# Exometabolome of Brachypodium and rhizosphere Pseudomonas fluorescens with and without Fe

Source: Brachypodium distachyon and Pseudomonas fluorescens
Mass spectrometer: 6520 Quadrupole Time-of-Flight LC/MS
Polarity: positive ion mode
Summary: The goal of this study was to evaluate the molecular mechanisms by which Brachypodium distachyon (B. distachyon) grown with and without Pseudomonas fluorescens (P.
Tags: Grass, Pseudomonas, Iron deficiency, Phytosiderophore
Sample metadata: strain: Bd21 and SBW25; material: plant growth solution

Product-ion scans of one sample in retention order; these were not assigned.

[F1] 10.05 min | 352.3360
mzs = np.array([55.0521,59.0303,60.0312,61.0101,61.0275,69.0716,73.0449,75.0253,77.0426,87.0601,99.0620,102.9694,127.0893,291.0247])
intensities = np.array([11,100,17,12,13,11,33,11,23,12,11,11,11,12])

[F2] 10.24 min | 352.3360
mzs = np.array([57.0677,59.0310,59.0629,60.0298,73.0464,75.0260,77.0397,78.0384,85.0480,120.8560,192.8412,197.0347,232.8652,284.8521])
intensities = np.array([12,100,6,13,24,22,11,11,11,4,12,12,11,2])

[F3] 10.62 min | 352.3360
mzs = np.array([55.0555,59.0310,59.0628,60.0314,69.0677,73.0472,74.0453,75.0242,77.0435,99.0610,176.8804,251.0422,328.7906,342.4012])
intensities = np.array([16,100,6,10,4,17,25,8,9,15,7,5,8,4])

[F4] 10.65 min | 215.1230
mzs = np.array([55.9328,56.9632,89.9622,117.1507,119.0843,131.9999,136.8967,155.9504,158.9217,170.9951,191.9231,197.1250,197.1609,199.1628])
intensities = np.array([96,87,98,24,100,37,63,28,69,94,38,29,60,31])

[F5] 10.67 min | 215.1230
mzs = np.array([78.8765,116.9889,130.0722,130.1211,142.9383,176.1478,186.1226])
intensities = np.array([4,97,100,6,38,47,8])

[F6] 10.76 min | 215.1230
mzs = np.array([56.9641,57.0054,60.0425,60.9833,65.0231,65.0682,100.9389,100.9726,119.1398,134.0156,134.9980,138.8955,188.9721,195.8708])
intensities = np.array([97,6,93,55,100,7,95,8,24,12,65,46,40,43])

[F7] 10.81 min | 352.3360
mzs = np.array([59.0305,59.0634,61.0323,71.0293,73.0473,75.0247,77.0410,85.0452,91.0549,99.0619,171.2001,222.8390,272.8282,333.8051])
intensities = np.array([100,7,12,5,10,13,8,8,14,8,4,7,8,4])

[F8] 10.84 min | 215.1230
mzs = np.array([51.9397,78.9966,84.9603,97.0056,103.0371,122.0722,122.9496,123.0228,127.0409,147.1167,154.9046,170.9609,198.9237,201.0764])
intensities = np.array([90,99,90,96,93,93,94,95,91,90,100,71,92,96])

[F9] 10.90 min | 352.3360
mzs = np.array([51.9391,59.0307,61.0282,63.0066,72.9591,73.0474,75.0254,77.0440,80.0626,87.0599,93.0350,97.0467,99.0609,132.9046])
intensities = np.array([7,100,13,7,6,13,7,7,7,7,7,7,7,7])

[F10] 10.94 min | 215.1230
mzs = np.array([58.9594,72.0793,81.9496,116.0620,130.9574,140.9196,144.0893,150.9144,154.9057,156.9567,174.1109,187.1123,198.9281,215.1206])
intensities = np.array([89,58,64,88,61,86,84,86,87,86,89,88,94,100])

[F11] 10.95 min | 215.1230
mzs = np.array([60.9856,61.0199,61.0289,72.9369,72.9812,77.9377,82.9520,120.9017,138.8178,138.8958,150.8745,169.8884,187.9262,198.8585])
intensities = np.array([73,3,4,75,5,4,43,26,3,100,27,21,69,74])

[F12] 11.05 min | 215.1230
mzs = np.array([50.9394,60.9853,70.9564,72.9377,81.9431,82.9576,84.9590,96.9581,122.9449,123.0322,136.8959,138.8950,154.9034,197.0362])
intensities = np.array([14,79,96,79,7,79,80,87,50,7,100,81,80,76])

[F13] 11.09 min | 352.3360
mzs = np.array([59.0305,59.0628,61.0072,73.0470,73.0762,75.0229,77.0412,77.0782,84.0412,96.9925,99.1208,120.9490,181.1105,271.9090])
intensities = np.array([100,7,1,29,3,9,28,2,5,2,1,6,1,1])

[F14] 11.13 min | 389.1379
mzs = np.array([71.0833,149.0210,180.9054,208.8457,241.0147,244.8130,245.0983,287.0695,288.8032,314.8487,327.1425,329.1170,371.1242,389.1376])
intensities = np.array([8,22,5,5,7,7,8,7,7,8,8,6,8,100])

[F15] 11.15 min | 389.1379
mzs = np.array([84.9588,114.9644,144.1146,148.0548,148.0971,149.0219,154.9311,171.9806,192.9894,222.8980,226.8578,229.1731,277.8337,351.0461])
intensities = np.array([68,61,11,63,22,100,68,30,60,10,60,19,64,10])

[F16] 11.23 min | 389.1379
mzs = np.array([56.9629,149.0206,178.9941,188.9253,227.0477,274.9436,316.8252,327.1369,328.1432,329.0407,330.2428,343.0771,372.1522,389.1387])
intensities = np.array([5,22,6,6,7,6,7,29,11,4,6,4,6,100])

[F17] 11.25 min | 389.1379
mzs = np.array([72.0782,84.0434,84.0838,105.9097,138.0870,138.1143,145.0031,149.0206,149.1638,156.1326,163.8598,187.0902,244.9579,378.9167])
intensities = np.array([21,100,6,20,31,2,51,88,7,36,12,21,14,6])

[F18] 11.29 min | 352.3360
mzs = np.array([55.0542,59.0309,61.0089,67.0527,73.0456,75.0254,80.9486,87.0633,97.1018,99.0600,119.0904,127.0918,200.8675,320.9231])
intensities = np.array([13,100,12,13,62,47,12,30,12,8,12,23,12,12])

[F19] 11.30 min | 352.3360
mzs = np.array([52.9383,59.0304,59.0633,60.0329,61.0103,73.0442,75.0238,76.0263,77.0401,81.0152,98.9730,99.0592,153.9974,192.8512])
intensities = np.array([5,100,5,10,5,6,13,5,15,5,5,7,5,5])

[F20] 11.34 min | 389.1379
mzs = np.array([61.0387,83.0734,113.0032,144.8738,145.0672,149.1383,150.0856,180.0754,211.0390,224.9312,276.8694,326.1566,352.0399,389.1421])
intensities = np.array([96,18,94,19,31,12,43,14,15,37,100,21,80,91])

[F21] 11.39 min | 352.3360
mzs = np.array([57.9336,59.0306,59.0626,60.0318,61.0094,61.0259,61.0424,62.9896,73.0467,73.0819,75.0250,99.0604,152.1988,273.8225])
intensities = np.array([10,100,9,37,24,11,2,10,30,2,11,11,4,6])

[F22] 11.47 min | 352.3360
mzs = np.array([57.0705,59.0305,61.0089,67.0537,73.0455,74.0460,77.0391,85.0446,93.0362,101.0434,115.0941,129.1098,329.3204,336.8491])
intensities = np.array([19,100,10,10,39,10,9,17,9,9,29,10,10,10])

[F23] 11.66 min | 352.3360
mzs = np.array([59.0304,59.0629,69.0686,73.0445,73.9077,75.0257,75.0499,77.0413,93.0344,138.9665,254.8218,286.0443,289.2329,332.2171])
intensities = np.array([100,5,10,30,8,20,2,10,6,10,10,3,2,6])

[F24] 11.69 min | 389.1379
mzs = np.array([51.9398,86.0930,149.0220,150.0231,160.9432,167.0276,197.1119,246.8961,250.8741,288.8070,323.9462,327.1358,387.2262,389.1386])
intensities = np.array([10,7,49,9,5,10,10,4,4,10,5,36,8,100])

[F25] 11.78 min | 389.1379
mzs = np.array([71.0848,149.0216,150.0299,167.0313,190.9137,199.2151,219.1298,286.8757,287.0672,327.1391,328.1425,340.8250,344.8929,389.1382])
intensities = np.array([7,22,7,3,7,4,6,7,3,6,7,7,7,100])

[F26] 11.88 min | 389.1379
mzs = np.array([71.0866,124.0429,149.0220,308.1252,319.1462,327.1354,329.0359,329.1110,329.2068,329.3482,331.1063,354.8067,384.9778,389.1389])
intensities = np.array([20,11,20,5,3,20,10,6,2,4,10,3,3,100])

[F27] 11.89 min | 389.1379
mzs = np.array([57.0692,65.0371,65.0715,70.0622,136.9004,269.1252,269.7014,270.8290,324.9776,330.6555,350.2475,350.2706,350.8178,386.6617])
intensities = np.array([100,99,4,23,67,57,65,8,18,40,11,4,12,4])

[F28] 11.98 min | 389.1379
mzs = np.array([78.9173,85.0259,93.0698,99.1074,149.0219,149.1617,286.8271,287.1039,306.8334,327.1374,332.8261,337.8389,373.2634,389.1373])
intensities = np.array([10,15,15,2,40,5,7,4,9,3,3,14,13,100])

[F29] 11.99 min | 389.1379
mzs = np.array([60.9855,66.0741,149.0198,186.8703,203.7621,252.9425,258.8709,272.0970,274.7764,275.2321,277.9333,295.0199,343.7834,370.9687])
intensities = np.array([64,33,100,41,34,76,62,30,47,25,75,84,21,39])

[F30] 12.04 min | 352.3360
mzs = np.array([59.0301,59.0631,73.0459,75.0232,77.0402,81.8786,83.0847,99.0604,100.9887,111.0654,143.0018,178.9246,210.8248,217.1183])
intensities = np.array([100,4,17,5,16,3,8,11,4,8,8,8,5,4])

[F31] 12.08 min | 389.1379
mzs = np.array([57.0678,120.8488,121.0257,149.0186,185.9933,186.0702,230.8825,281.8658,285.9189,310.1683,327.1352,327.8229,356.8135,389.1407])
intensities = np.array([9,3,9,15,4,3,6,9,7,7,24,4,4,100])

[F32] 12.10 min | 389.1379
mzs = np.array([53.9382,80.0229,85.0626,97.0249,109.0153,146.8931,149.0225,149.9773,169.0089,195.7701,208.8241,214.8408,296.7915,344.8558])
intensities = np.array([42,31,26,37,40,22,100,34,41,21,46,28,41,41])

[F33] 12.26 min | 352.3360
mzs = np.array([59.0304,59.0632,60.0312,61.0090,69.0692,73.0464,75.0272,75.0407,75.0629,92.0553,93.0940,202.8261])
intensities = np.array([100,5,13,6,8,19,13,9,2,8,4,4])

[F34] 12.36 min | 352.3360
mzs = np.array([55.0539,57.0106,59.0302,60.0289,62.0087,72.9376,73.0455,75.0261,75.1101,81.0679,98.9713,216.8887,276.8966,311.2755])
intensities = np.array([28,12,100,14,15,15,14,14,6,15,12,14,7,8])

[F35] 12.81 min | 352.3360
mzs = np.array([57.0695,59.0300,60.0307,73.0451,75.0257,85.0990,97.0624,103.0746,105.0707,119.0808,145.1203,189.1632,311.3104,330.3173])
intensities = np.array([14,100,14,80,22,14,14,14,13,13,15,12,16,11])

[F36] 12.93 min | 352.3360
mzs = np.array([59.0306,59.0630,59.0897,60.0361,61.0096,61.0256,73.0474,75.0249,76.0278,77.0404,99.0604,112.1030,212.9745,300.9392])
intensities = np.array([100,6,5,13,8,19,2,10,8,9,4,7,3,8])

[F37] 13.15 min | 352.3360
mzs = np.array([59.0301,59.0628,60.0279,69.0682,73.0476,73.0719,77.0410,81.0693,105.0733,116.9925,210.8237,251.2883,267.1585,275.7050])
intensities = np.array([100,6,10,18,28,3,14,14,14,5,12,7,14,4])

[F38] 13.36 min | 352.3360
mzs = np.array([55.0556,56.9628,59.0301,60.0301,67.0524,69.0696,73.0460,75.0250,77.0416,79.0215,81.0681,85.9951,247.0572,290.7952])
intensities = np.array([12,10,100,12,10,16,69,16,24,13,12,12,7,8])

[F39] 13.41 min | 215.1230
mzs = np.array([56.9655,58.0630,85.9432,97.0052,121.0491,128.0664,135.0306,141.1351,144.8633,154.9046,158.9239,180.9171,187.1082,215.1242])
intensities = np.array([49,49,43,41,53,51,50,52,52,49,55,49,33,100])

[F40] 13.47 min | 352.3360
mzs = np.array([59.0304,60.0307,61.0089,61.0303,67.0513,75.0270,79.0199,80.0188,85.1008,87.0618,91.0578,93.0555,99.0603,109.0668])
intensities = np.array([100,28,29,30,33,26,27,28,27,99,52,29,97,27])

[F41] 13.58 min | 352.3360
mzs = np.array([57.0163,59.0302,60.0308,71.0285,73.0455,77.0417,84.9583,85.0485,88.0180,96.9963,100.0607,130.0630,133.1001,262.8747])
intensities = np.array([11,100,18,6,6,13,6,6,5,6,6,6,6,5])

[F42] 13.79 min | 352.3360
mzs = np.array([59.0313,59.0631,60.0328,69.0708,73.0459,75.0250,77.0415,83.0835,86.9499,119.0843,166.9542,206.8423,268.8245,277.1355])
intensities = np.array([100,7,9,16,47,16,8,8,8,8,7,8,6,8])

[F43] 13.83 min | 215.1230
mzs = np.array([55.9315,55.9431,84.9580,93.0336,108.9734,123.0788,129.0114,136.8946,152.9021,157.0035,166.8988,169.9213,199.1134,212.9493])
intensities = np.array([78,99,96,89,92,90,91,100,90,77,95,97,79,89])

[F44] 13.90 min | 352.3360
mzs = np.array([55.0528,59.0305,59.0635,59.0834,75.0257,91.0565,99.0614,101.1019,190.9633,228.8909,335.0877])
intensities = np.array([21,100,4,3,14,7,7,2,7,7,3])

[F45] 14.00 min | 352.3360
mzs = np.array([57.0343,59.0310,70.0760,73.0451,75.0246,77.0050,77.0414,79.0201,79.0520,91.0563,99.0604,105.0708,187.0187,272.8314])
intensities = np.array([12,100,12,24,13,13,37,13,14,13,25,12,13,17])

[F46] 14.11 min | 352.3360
mzs = np.array([55.9325,59.0318,67.0549,73.0459,75.0263,77.0403,78.0438,93.0333,111.1171,133.0169,150.9117,272.8365,305.1332,312.3159])
intensities = np.array([10,100,35,86,55,18,17,19,35,11,18,17,11,18])

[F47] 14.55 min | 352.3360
mzs = np.array([56.9664,59.0306,59.0628,73.0451,74.0452,75.0262,77.0397,79.0213,105.0660,111.0455,144.8649,197.0578,218.0788,266.8497])
intensities = np.array([10,100,5,16,10,18,11,21,5,10,11,11,10,6])

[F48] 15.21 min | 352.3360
mzs = np.array([57.0687,59.0303,60.0292,73.0453,74.0452,75.0268,77.0410,85.0465,97.0305,99.0080,99.0610,115.0909,209.0006,249.2591])
intensities = np.array([31,100,13,66,13,27,41,13,13,13,13,14,13,13])

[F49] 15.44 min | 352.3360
mzs = np.array([57.0162,57.0708,59.0304,59.0629,61.0088,73.0465,74.0462,77.0404,82.9785,91.0561,99.0608,198.8573,238.0885,256.8446])
intensities = np.array([9,5,100,5,9,30,13,8,8,8,9,8,8,7])

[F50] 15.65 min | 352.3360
mzs = np.array([57.0694,59.0303,59.0628,61.0294,69.0705,72.9333,73.0462,74.0487,75.0238,77.0407,192.8542,238.8587,282.2158,307.8790])
intensities = np.array([12,100,5,12,15,8,46,12,7,13,13,12,7,6])

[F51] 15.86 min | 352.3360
mzs = np.array([50.9512,57.0678,59.0306,59.0636,60.0321,61.0255,72.0314,73.0452,78.0422,97.0453,97.0990,99.0423,99.0595,153.9915])
intensities = np.array([4,8,100,6,13,8,8,32,8,9,6,5,8,6])

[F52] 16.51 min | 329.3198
mzs = np.array([57.0688,59.0295,71.9484,73.0458,83.9975,84.9589,93.0338,98.9819,99.9458,112.9194,155.0596,192.8500,266.0328,276.8383])
intensities = np.array([36,100,35,80,36,29,34,25,36,33,19,24,37,37])

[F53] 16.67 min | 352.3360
mzs = np.array([57.0706,59.0300,59.0630,59.9673,59.9987,60.0283,73.0450,77.0424,99.0624,99.1027,131.0425,144.0072,198.9651,227.9914])
intensities = np.array([12,100,6,12,2,2,13,12,12,1,2,3,11,3])

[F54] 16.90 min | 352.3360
mzs = np.array([55.0529,59.0301,60.0299,62.0120,73.0462,75.0261,77.0411,99.0607,105.0681,145.9542,167.0176,196.8483,202.0356,208.8279])
intensities = np.array([16,100,23,31,39,45,31,16,16,17,15,15,10,15])

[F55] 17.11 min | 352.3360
mzs = np.array([56.0599,59.0302,59.0651,60.0303,61.0259,65.0359,68.9323,69.0700,73.0454,75.0250,77.0203,77.0401,85.0456,278.9565])
intensities = np.array([7,100,5,7,13,6,4,7,27,13,3,7,13,5])

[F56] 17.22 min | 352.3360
mzs = np.array([55.0517,57.0677,59.0308,59.0524,59.0633,60.0292,61.0113,61.0261,69.0677,73.0452,84.9590,210.9671,285.8698,291.2523])
intensities = np.array([4,8,100,4,5,7,21,11,7,18,7,5,6,3])

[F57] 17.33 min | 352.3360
mzs = np.array([57.0688,59.0305,69.0712,73.0456,73.0910,74.0479,77.0401,81.0269,95.0514,99.0606,109.0979,159.1329,200.8823,228.8367])
intensities = np.array([24,100,13,36,6,12,35,12,13,12,11,7,12,12])

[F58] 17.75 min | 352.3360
mzs = np.array([55.0530,59.0307,60.0325,73.0466,75.0271,77.0206,84.9593,85.0454,87.0624,97.0430,114.0111,136.9874,212.8540,270.8493])
intensities = np.array([18,100,14,39,26,13,13,13,14,13,14,14,13,13])

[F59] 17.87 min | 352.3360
mzs = np.array([57.0676,59.0301,59.0629,60.0306,67.0521,73.0451,75.0418,76.0254,84.9603,87.9332,99.0591,103.0843,253.7948,254.8192])
intensities = np.array([12,100,5,14,11,14,13,13,13,13,6,5,7,11])

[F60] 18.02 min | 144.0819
mzs = np.array([57.9333,59.0171,60.0173,61.0113,69.9324,71.9268,72.9355,74.0408,75.0244,78.9835,84.9561,92.0523,116.0175,128.0601])
intensities = np.array([64,38,39,38,39,37,39,100,40,36,38,40,39,42])

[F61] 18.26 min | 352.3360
mzs = np.array([59.0301,73.0456,75.0259,75.0413,87.0605,88.0610,93.0374,99.0604,101.0773,119.0886,198.0527,208.0573,236.9432,311.3062])
intensities = np.array([83,100,48,22,60,15,28,28,14,14,14,14,15,22])

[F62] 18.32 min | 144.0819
mzs = np.array([58.0257,59.0171,61.0100,62.9877,65.0368,68.9761,71.9289,74.0395,77.0210,88.9303,92.0523,96.0661,99.0259,115.0533])
intensities = np.array([28,31,100,28,26,23,31,42,32,32,62,31,63,33])

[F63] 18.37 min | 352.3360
mzs = np.array([57.0697,59.0301,60.0300,71.0832,73.0464,75.0230,77.0405,91.0562,95.0319,171.0612,176.0468,207.0564,229.9159,261.9188])
intensities = np.array([8,100,8,7,15,7,22,7,7,7,6,5,7,8])

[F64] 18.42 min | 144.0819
mzs = np.array([56.9627,57.0139,58.9429,65.0370,68.9403,71.0315,72.9349,72.9719,74.0411,75.0257,89.0360,90.9030,96.9946,101.0789])
intensities = np.array([21,47,47,49,47,48,97,30,100,95,28,48,49,18])

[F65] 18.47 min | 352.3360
mzs = np.array([55.9323,59.0302,59.0640,61.0081,73.0470,75.0232,77.0045,79.0452,99.0620,111.0587,120.0418,174.8968,193.0262,312.8861])
intensities = np.array([8,100,4,10,12,6,10,10,9,17,10,10,10,10])

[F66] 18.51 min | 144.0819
mzs = np.array([54.9468,55.9321,55.9944,59.9300,61.9810,62.0056,67.9230,74.0421,78.0437,78.9962,83.0330,93.0353,99.0234,116.0462])
intensities = np.array([31,34,31,33,32,32,31,100,31,31,31,56,47,32])

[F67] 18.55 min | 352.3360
mzs = np.array([59.0305,60.0292,73.0459,77.0410,81.0340,93.0381,99.0607,101.0750,125.1307,127.0920,136.9889,137.1010,157.1048,199.1888])
intensities = np.array([100,11,33,30,11,12,32,11,19,11,11,11,11,11])

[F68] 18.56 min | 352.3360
mzs = np.array([59.0303,59.0730,61.0077,61.0279,67.0527,73.0460,84.0896,84.9586,85.0466,87.0606,91.0558,96.9254,165.9943,341.7254])
intensities = np.array([100,4,6,11,10,16,10,10,10,10,10,4,10,5])

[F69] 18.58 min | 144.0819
mzs = np.array([54.9983,59.0294,61.0093,72.9366,74.0404,74.0775,75.0238,76.0269,79.0196,79.0590,85.0033,89.0381,99.0226,109.0758])
intensities = np.array([23,22,22,7,100,6,17,19,22,2,24,24,23,4])

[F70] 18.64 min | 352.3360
mzs = np.array([59.0313,73.0466,75.0240,85.0456,85.0985,87.0613,100.0637,103.0760,115.0887,141.1075,157.1422,189.1632,209.0444,318.9650])
intensities = np.array([100,86,33,37,20,60,19,19,27,19,19,20,19,19])

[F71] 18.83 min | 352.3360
mzs = np.array([55.0517,57.0697,59.0315,60.0332,61.0233,73.0454,77.0418,84.9586,97.0455,109.9875,136.0746,146.0571,182.0285,206.7762])
intensities = np.array([16,16,100,44,16,50,17,16,16,11,16,16,16,13])

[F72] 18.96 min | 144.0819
mzs = np.array([56.9638,58.9400,59.0291,60.9844,61.0111,62.9869,74.0408,74.0775,75.0244,76.0235,92.0509,93.0339,99.0241,115.0520])
intensities = np.array([9,3,27,29,30,27,100,5,38,18,26,26,19,27])

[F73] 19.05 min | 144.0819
mzs = np.array([51.0212,55.9324,59.0313,61.9809,63.0223,64.0209,72.9352,74.0403,75.0256,77.0345,78.9837,93.0525,99.0267,112.1076])
intensities = np.array([35,28,37,33,33,34,40,100,20,39,34,33,99,30])

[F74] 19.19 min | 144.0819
mzs = np.array([55.0519,55.9344,59.0298,61.0106,64.0230,70.9918,71.9501,74.0417,75.0239,75.0396,77.0370,84.9577,93.0343,116.0551])
intensities = np.array([43,47,35,48,44,24,44,92,100,52,22,44,43,47])

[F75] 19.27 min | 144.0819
mzs = np.array([55.9334,55.9544,56.9620,57.9339,62.0048,63.0220,71.9272,74.0423,74.0658,75.0233,78.0443,92.0501,93.0363,119.0927])
intensities = np.array([100,5,15,50,49,48,48,59,5,28,50,78,50,7])

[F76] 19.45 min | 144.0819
mzs = np.array([54.9993,55.0159,55.9328,56.9326,58.0215,58.9944,59.0274,59.9305,74.0431,74.0748,75.0236,92.0519,92.0803,102.0447])
intensities = np.array([41,47,40,35,41,79,8,44,98,38,39,100,6,40])

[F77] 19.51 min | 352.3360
mzs = np.array([57.0713,59.0305,61.0097,69.0672,73.0466,75.0413,77.0024,83.0833,84.9597,86.0932,94.0334,94.0449,110.0679,144.0558])
intensities = np.array([10,100,23,11,42,10,11,16,12,11,11,14,11,10])

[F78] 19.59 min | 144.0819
mzs = np.array([51.0237,55.9337,56.9641,59.9287,61.9807,62.9896,64.0194,70.0086,74.0396,75.0237,83.0588,92.0500,99.0252,130.9868])
intensities = np.array([26,100,33,32,22,36,32,33,61,7,32,64,21,8])

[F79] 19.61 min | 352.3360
mzs = np.array([59.0309,60.0328,67.0553,70.0639,73.0460,74.0571,75.0252,77.0398,85.0447,94.0627,95.0839,113.0158,187.0049,264.0652])
intensities = np.array([100,21,5,8,13,5,5,11,6,6,11,5,5,5])

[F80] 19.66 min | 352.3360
mzs = np.array([59.0303,59.0462,61.0109,70.0659,73.0459,85.0993,87.0627,99.0611,107.0470,113.0780,128.0969,185.1266,263.1528,281.1140])
intensities = np.array([100,19,13,12,23,13,12,22,12,12,12,12,12,12])

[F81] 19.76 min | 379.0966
mzs = np.array([58.0722,84.0421,86.0975,129.0988,145.0843,151.0367,155.0786,177.0488,183.7770,189.9238,235.1421,270.0690,346.0138,379.0935])
intensities = np.array([30,56,29,31,29,29,29,31,29,29,31,29,28,100])

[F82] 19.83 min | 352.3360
mzs = np.array([59.0310,73.0459,73.9456,75.0249,86.0936,87.0607,93.0367,97.0988,99.0637,101.0771,113.0574,127.0924,155.0810,221.1343])
intensities = np.array([62,100,13,40,13,14,13,13,13,13,13,14,13,14])

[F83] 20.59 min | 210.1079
mzs = np.array([56.9636,56.9863,56.9950,65.9679,72.9363,72.9836,73.0401,79.0501,81.9468,85.9584,91.0524,92.9098,129.0998,176.9352])
intensities = np.array([100,6,8,26,45,4,5,34,17,45,90,5,4,9])

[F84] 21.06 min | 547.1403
mzs = np.array([174.1291,255.0242,307.0598,321.0690,337.0657,349.0675,351.0874,359.0884,365.0942,375.0805,379.0761,415.0760,417.0911,454.1269])
intensities = np.array([20,31,47,35,50,100,38,34,21,84,68,20,21,20])

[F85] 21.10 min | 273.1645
mzs = np.array([84.9575,85.0036,114.0440,114.0757,114.0905,117.0892,117.1111,126.9803,130.1369,162.9285,178.7800])
intensities = np.array([82,3,100,5,3,37,4,2,2,10,3])

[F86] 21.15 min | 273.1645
mzs = np.array([69.0694,181.0040,210.1247,246.0485,273.1634])
intensities = np.array([9,3,9,10,100])

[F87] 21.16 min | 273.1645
mzs = np.array([74.9750,104.1025,135.8181,135.9052])
intensities = np.array([100,7,8,57])

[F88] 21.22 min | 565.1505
mzs = np.array([295.0535,296.0610,321.0753,325.0672,337.0648,347.0861,349.0657,363.0804,367.0708,379.0755,391.0789,403.0768,421.0848,433.0878])
intensities = np.array([52,40,28,78,32,37,56,29,29,100,20,57,24,25])

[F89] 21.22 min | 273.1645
mzs = np.array([75.0772,83.0449,125.9135,219.1668])
intensities = np.array([23,21,100,39])

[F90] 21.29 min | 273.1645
mzs = np.array([73.0370,81.0686,98.9734,111.0523,111.0796,111.0961,133.0636,164.0504,167.1038,169.0741,169.1303,185.0659,206.1504,273.1633])
intensities = np.array([8,11,6,9,1,1,1,5,10,10,1,9,9,100])

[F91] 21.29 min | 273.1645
mzs = np.array([56.9653,70.9568,70.9929,81.8991,156.9724,158.1066,194.8525,195.1341,199.0778,210.8214])
intensities = np.array([20,100,5,2,4,4,62,4,37,88])
